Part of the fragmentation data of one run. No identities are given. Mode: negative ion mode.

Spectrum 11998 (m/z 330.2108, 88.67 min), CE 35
<mz_values>147.9802 238.2213 282.2596 285.2243</mz_values>
<intensity_values>3120 1420 9999 310</intensity_values>

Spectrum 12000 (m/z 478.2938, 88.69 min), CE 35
<mz_values>281.3128 282.2980</mz_values>
<intensity_values>9999 5097</intensity_values>

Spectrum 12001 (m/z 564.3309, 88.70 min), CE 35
<mz_values>504.3790 505.3321</mz_values>
<intensity_values>9999 2146</intensity_values>

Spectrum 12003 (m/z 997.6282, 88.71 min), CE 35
<mz_values>280.9183 478.2966 958.7081 959.6548 960.3926 961.6646</mz_values>
<intensity_values>542 9999 1376 1211 733 964</intensity_values>

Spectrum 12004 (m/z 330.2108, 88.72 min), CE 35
<mz_values>148.0688 282.3190 285.3345</mz_values>
<intensity_values>2861 9999 350</intensity_values>

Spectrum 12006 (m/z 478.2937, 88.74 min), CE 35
<mz_values>281.3255 282.2790</mz_values>
<intensity_values>9999 5331</intensity_values>

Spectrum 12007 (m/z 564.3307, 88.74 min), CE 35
<mz_values>504.3741 505.3471</mz_values>
<intensity_values>9999 1896</intensity_values>

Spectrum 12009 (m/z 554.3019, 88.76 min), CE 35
<mz_values>504.3735</mz_values>
<intensity_values>9999</intensity_values>

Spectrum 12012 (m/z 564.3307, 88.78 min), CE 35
<mz_values>504.3497 505.3298</mz_values>
<intensity_values>9999 1766</intensity_values>

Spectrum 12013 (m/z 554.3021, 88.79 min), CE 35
<mz_values>329.2961 504.3749</mz_values>
<intensity_values>313 9999</intensity_values>

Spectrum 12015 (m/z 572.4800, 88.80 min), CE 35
<mz_values>387.4426 491.4551 493.3423 526.2363 528.3873 529.2881 534.3875 536.2646 554.3795 555.4256</mz_values>
<intensity_values>3501 5859 3628 7236 3752 5580 8925 9999 4677 4733</intensity_values>

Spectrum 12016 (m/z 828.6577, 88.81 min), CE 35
<mz_values>281.1007 309.1852 454.1917 554.6793 601.4534 697.2200 739.5773 782.5916 784.1199 797.6158</mz_values>
<intensity_values>412 1334 398 454 513 396 422 9999 396 593</intensity_values>

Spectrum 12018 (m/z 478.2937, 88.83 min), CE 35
<mz_values>281.2787</mz_values>
<intensity_values>9999</intensity_values>

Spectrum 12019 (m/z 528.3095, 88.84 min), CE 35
<mz_values>287.3058 331.3770 467.4738</mz_values>
<intensity_values>627 9999 435</intensity_values>

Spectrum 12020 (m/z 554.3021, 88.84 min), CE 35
<mz_values>504.3831 518.1064</mz_values>
<intensity_values>9999 342</intensity_values>

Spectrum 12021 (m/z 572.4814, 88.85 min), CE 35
<mz_values>353.0370 497.4533 506.2100 522.7556 526.2224 528.6443 534.0199 535.9904 553.5016 554.3764</mz_values>
<intensity_values>2988 3191 2143 3322 4990 5756 9999 6406 3122 4213</intensity_values>

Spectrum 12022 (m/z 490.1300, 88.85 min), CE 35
<mz_values>381.3332 382.2915 454.2212</mz_values>
<intensity_values>2202 312 9999</intensity_values>

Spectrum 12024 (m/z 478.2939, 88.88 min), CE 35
<mz_values>281.3001</mz_values>
<intensity_values>9999</intensity_values>

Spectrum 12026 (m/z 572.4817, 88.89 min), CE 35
<mz_values>396.0820 397.3401 436.4323 455.2468 526.1960 528.5526 529.2210 534.1768 536.5360 554.1493</mz_values>
<intensity_values>4858 2739 4016 2464 3462 9999 6274 6440 6445 2588</intensity_values>

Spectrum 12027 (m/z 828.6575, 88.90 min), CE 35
<mz_values>760.8151 770.3294 778.6807 782.6249 792.2046</mz_values>
<intensity_values>428 343 323 9999 420</intensity_values>

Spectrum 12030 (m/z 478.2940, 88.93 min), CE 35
<mz_values>281.2655</mz_values>
<intensity_values>9999</intensity_values>

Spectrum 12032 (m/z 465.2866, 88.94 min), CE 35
<mz_values>157.1050 174.2093 175.0646 192.9456 347.3535 396.3495 421.2794 447.4383 448.4640 449.5045</mz_values>
<intensity_values>912 629 1079 1451 1709 686 1864 9999 1682 1039</intensity_values>

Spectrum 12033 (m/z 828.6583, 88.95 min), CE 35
<mz_values>282.7073 498.2054 756.4617 760.5444 782.6303 792.5263</mz_values>
<intensity_values>384 517 336 666 9999 1326</intensity_values>

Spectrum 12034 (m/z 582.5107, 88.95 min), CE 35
<mz_values>522.3708 536.5505</mz_values>
<intensity_values>420 9999</intensity_values>

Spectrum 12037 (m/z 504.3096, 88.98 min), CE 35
<mz_values>279.2516 468.2355</mz_values>
<intensity_values>9999 614</intensity_values>

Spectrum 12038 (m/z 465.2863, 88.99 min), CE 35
<mz_values>156.9650 174.9552 192.9950 347.4288 407.3398 419.2810 421.4111 446.2798 447.4249 449.3199</mz_values>
<intensity_values>1710 3252 3313 1953 738 529 1015 1235 9999 2236</intensity_values>

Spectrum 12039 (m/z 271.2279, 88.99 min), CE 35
<mz_values>99.0103 155.0791 225.2137 235.1806 251.2950 253.3132</mz_values>
<intensity_values>376 2329 9999 2629 2037 2885</intensity_values>

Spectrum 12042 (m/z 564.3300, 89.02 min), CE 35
<mz_values>504.3469</mz_values>
<intensity_values>9999</intensity_values>

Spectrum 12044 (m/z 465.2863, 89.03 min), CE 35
<mz_values>156.9264 175.0042 193.0854 347.3011 390.9680 419.0060 429.2149 446.3338 447.3475 449.7242</mz_values>
<intensity_values>809 2065 4292 3027 847 787 1476 1636 9999 1249</intensity_values>

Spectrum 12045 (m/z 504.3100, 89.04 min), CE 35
<mz_values>279.2542 307.3202 468.2180</mz_values>
<intensity_values>9999 305 857</intensity_values>

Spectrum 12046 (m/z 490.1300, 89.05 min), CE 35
<mz_values>454.1728</mz_values>
<intensity_values>9999</intensity_values>

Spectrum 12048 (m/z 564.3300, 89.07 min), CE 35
<mz_values>504.3599</mz_values>
<intensity_values>9999</intensity_values>

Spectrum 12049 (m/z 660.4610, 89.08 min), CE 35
<mz_values>199.2258 227.2505 253.2793 378.3507 396.2443 423.9854 450.3179 478.4288 598.3863</mz_values>
<intensity_values>9999 2364 8451 492 2379 513 348 4025 338</intensity_values>

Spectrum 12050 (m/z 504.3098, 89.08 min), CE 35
<mz_values>279.2614 468.1962</mz_values>
<intensity_values>9999 531</intensity_values>

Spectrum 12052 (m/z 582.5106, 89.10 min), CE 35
<mz_values>522.5305 536.5707</mz_values>
<intensity_values>1184 9999</intensity_values>

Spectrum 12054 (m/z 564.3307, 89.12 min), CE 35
<mz_values>504.3729</mz_values>
<intensity_values>9999</intensity_values>

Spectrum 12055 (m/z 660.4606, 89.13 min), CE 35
<mz_values>199.1273 227.1821 253.2541 281.2860 396.3436 478.3752</mz_values>
<intensity_values>2905 871 2680 9999 632 1416</intensity_values>

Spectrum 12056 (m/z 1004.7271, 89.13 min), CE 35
<mz_values>841.4272 878.1722 901.5763 946.3542 968.0442 984.7966</mz_values>
<intensity_values>3789 3291 3835 3654 6308 9999</intensity_values>

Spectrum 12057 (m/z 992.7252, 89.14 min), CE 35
<mz_values>636.6201 652.9943 766.8056 797.2850 822.3978 911.8849 942.4229 945.4447 946.3912 949.4598</mz_values>
<intensity_values>685 1141 803 637 631 735 1187 828 9999 794</intensity_values>

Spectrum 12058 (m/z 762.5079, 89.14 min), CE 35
<mz_values>253.2978 279.3387 285.3197 303.3513 329.3516 450.4912 476.4781 500.3721 504.4263 702.5179</mz_values>
<intensity_values>1160 9999 987 4624 3728 769 1011 1405 1149 575</intensity_values>

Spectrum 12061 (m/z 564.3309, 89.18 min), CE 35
<mz_values>504.3657 505.4554</mz_values>
<intensity_values>9999 4165</intensity_values>

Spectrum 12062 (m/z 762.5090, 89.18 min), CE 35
<mz_values>253.2806 259.0126 277.0603 279.2830 303.2451 305.3718 329.3391 476.4424 500.3419 504.3538</mz_values>
<intensity_values>565 694 607 9999 7148 849 3857 910 1473 674</intensity_values>

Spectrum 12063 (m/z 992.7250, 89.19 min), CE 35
<mz_values>335.2513 461.6668 484.0179 635.8021 690.2745 733.7926 932.4875 945.1033 946.3342 948.5743</mz_values>
<intensity_values>843 736 639 679 1506 827 1126 1655 9999 656</intensity_values>

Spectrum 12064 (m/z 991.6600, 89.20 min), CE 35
<mz_values>634.9714 659.9478 666.6388 723.6699 773.6512 777.8103 930.7954 944.7432 945.4153 973.4985</mz_values>
<intensity_values>3681 5190 5991 3220 1440 2001 3259 1863 9999 3276</intensity_values>

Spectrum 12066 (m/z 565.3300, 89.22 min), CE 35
<mz_values>504.3810 505.3304</mz_values>
<intensity_values>9999 3747</intensity_values>

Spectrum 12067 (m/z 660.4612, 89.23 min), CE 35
<mz_values>199.2413 253.2513 254.2726 281.2736 396.3755 397.4499 425.4002 478.3931 479.3997</mz_values>
<intensity_values>4267 2209 898 9999 1066 303 373 2223 1466</intensity_values>

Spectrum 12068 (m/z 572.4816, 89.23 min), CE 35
<mz_values>461.5154 485.4334 526.0469 527.1908 528.9985 534.2807 536.3818 550.3633 553.7429 554.4514</mz_values>
<intensity_values>2036 2741 3471 2019 2130 6933 9999 4121 1620 2273</intensity_values>

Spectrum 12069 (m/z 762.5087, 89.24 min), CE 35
<mz_values>253.1113 277.1573 279.2763 305.3472 329.2684 476.3327 500.3464 694.3630 702.3506 744.4498</mz_values>
<intensity_values>912 471 9999 485 3405 1019 1043 644 469 658</intensity_values>

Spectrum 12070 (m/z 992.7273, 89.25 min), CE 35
<mz_values>491.3539 690.1313 691.5665 769.9976 829.7893 830.6191 841.7048 945.0515 946.4620 973.9373</mz_values>
<intensity_values>1649 1406 1128 1138 1637 2250 1143 2451 9999 1565</intensity_values>

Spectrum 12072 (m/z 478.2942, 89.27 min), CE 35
<mz_values>281.2608</mz_values>
<intensity_values>9999</intensity_values>

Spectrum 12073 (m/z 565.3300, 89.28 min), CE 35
<mz_values>504.3622 505.3148</mz_values>
<intensity_values>9999 4577</intensity_values>

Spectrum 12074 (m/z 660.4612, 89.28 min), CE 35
<mz_values>199.2186 200.2483 227.2853 253.2577 254.2342 281.3271 396.3727 478.3722 479.3972</mz_values>
<intensity_values>3686 305 519 2986 756 9999 641 1659 660</intensity_values>

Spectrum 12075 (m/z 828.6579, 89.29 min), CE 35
<mz_values>782.6162 784.9507 792.4854</mz_values>
<intensity_values>9999 1528 410</intensity_values>

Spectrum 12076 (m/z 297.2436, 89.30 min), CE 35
<mz_values>182.9844 195.1917 196.8949 221.2694 223.2594 237.2462 250.8099 253.1854 261.7643 279.1808</mz_values>
<intensity_values>1317 1148 646 731 1368 1359 448 5034 738 9999</intensity_values>

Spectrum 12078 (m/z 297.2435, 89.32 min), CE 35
<mz_values>182.9604 195.2360 197.1386 199.1471 209.2260 221.1967 237.2838 251.2521 253.2392 279.2885</mz_values>
<intensity_values>1548 1029 411 501 599 807 1177 2881 3908 9999</intensity_values>

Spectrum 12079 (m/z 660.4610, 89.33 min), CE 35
<mz_values>199.1938 200.1748 227.2194 253.1919 254.2880 281.3460 396.3021 424.3638 478.4296 479.4614</mz_values>
<intensity_values>5263 477 988 2942 539 9999 1008 426 1869 730</intensity_values>

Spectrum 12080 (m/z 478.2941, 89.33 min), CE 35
<mz_values>281.3475</mz_values>
<intensity_values>9999</intensity_values>

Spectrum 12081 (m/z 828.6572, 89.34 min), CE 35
<mz_values>523.7513 618.1320 620.5330 682.3962 760.0538 770.1352 778.4139 782.7026 810.2997 811.8584</mz_values>
<intensity_values>584 540 715 348 451 330 544 9999 825 840</intensity_values>

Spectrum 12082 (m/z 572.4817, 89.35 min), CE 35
<mz_values>329.0573 365.2215 429.9845 485.3074 492.3958 498.1519 504.4401 529.1822 534.2360 536.1193</mz_values>
<intensity_values>2910 2033 3374 9999 3252 1742 8193 3803 6318 3618</intensity_values>

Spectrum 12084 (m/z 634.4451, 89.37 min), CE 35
<mz_values>199.1372 227.2091 255.2383 434.4390 452.3993</mz_values>
<intensity_values>9999 1031 8017 669 3850</intensity_values>

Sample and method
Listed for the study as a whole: food metagenome, blank sample
Instrument: LTQ-FT (Thermo Fisher Scientific)
Sample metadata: food: Cheese (Parmesan); organism: food metagenome
Title: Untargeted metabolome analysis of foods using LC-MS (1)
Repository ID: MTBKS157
